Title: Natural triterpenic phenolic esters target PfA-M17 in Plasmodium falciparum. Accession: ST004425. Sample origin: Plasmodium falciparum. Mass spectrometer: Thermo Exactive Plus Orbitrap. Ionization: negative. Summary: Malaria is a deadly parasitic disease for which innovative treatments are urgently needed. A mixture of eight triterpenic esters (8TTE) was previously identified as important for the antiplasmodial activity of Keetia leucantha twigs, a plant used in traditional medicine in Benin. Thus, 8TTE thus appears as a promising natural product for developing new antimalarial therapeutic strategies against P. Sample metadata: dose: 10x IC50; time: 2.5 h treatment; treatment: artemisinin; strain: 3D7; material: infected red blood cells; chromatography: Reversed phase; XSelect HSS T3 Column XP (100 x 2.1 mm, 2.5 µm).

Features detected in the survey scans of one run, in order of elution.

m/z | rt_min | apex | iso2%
132.029 | 12.79 | 4.1e6 | -
247.056 | 12.81 | 7.5e5 | -
175.030 | 12.81 | 3.8e5 | -
191.095 | 12.82 | 7.6e5 | 75
191.087 | 12.82 | 6.2e5 | -
373.059 | 12.83 | 6.7e5 | -
351.077 | 12.84 | 1.0e6 | -
257.038 | 12.85 | 1.1e6 | -
161.045 | 12.85 | 9.6e5 | -
191.096 | 12.86 | 5.0e5 | -
214.176 | 12.87 | 3.7e5 | -
147.029 | 12.89 | 1.2e6 | -
141.055 | 12.90 | 2.0e6 | -
158.118 | 12.91 | 2.8e6 | -
186.112 | 12.91 | 4.7e5 | -
177.076 | 12.94 | 2.8e6 | -
310.198 | 12.96 | 1.2e6 | -
227.175 | 12.97 | 6.2e5 | -
238.084 | 12.97 | 5.8e5 | -
402.284 | 12.97 | 4.1e5 | -
404.300 | 12.98 | 5.3e5 | -
262.128 | 12.99 | 1.4e6 | -
115.039 | 12.99 | 8.4e5 | -
290.159 | 12.99 | 8.2e5 | -
282.206 | 12.99 | 6.6e5 | -
147.065 | 13.00 | 9.5e5 | -
259.209 | 13.00 | 7.1e5 | -
219.086 | 13.01 | 8.3e5 | -
215.016 | 13.04 | 6.8e5 | -
202.107 | 13.08 | 2.7e6 | -
145.086 | 13.09 | 3.1e6 | -
129.019 | 13.09 | 1.7e6 | -
157.050 | 13.09 | 1.2e6 | -
160.024 | 13.12 | 2.4e6 | -
302.098 | 13.13 | 4.7e5 | -
145.050 | 13.14 | 1.6e6 | -
289.220 | 13.15 | 8.9e5 | -
917.216 | 13.15 | 4.0e5 | -
306.065 | 13.16 | 1.0e6 | -
256.190 | 13.17 | 1.7e6 | -
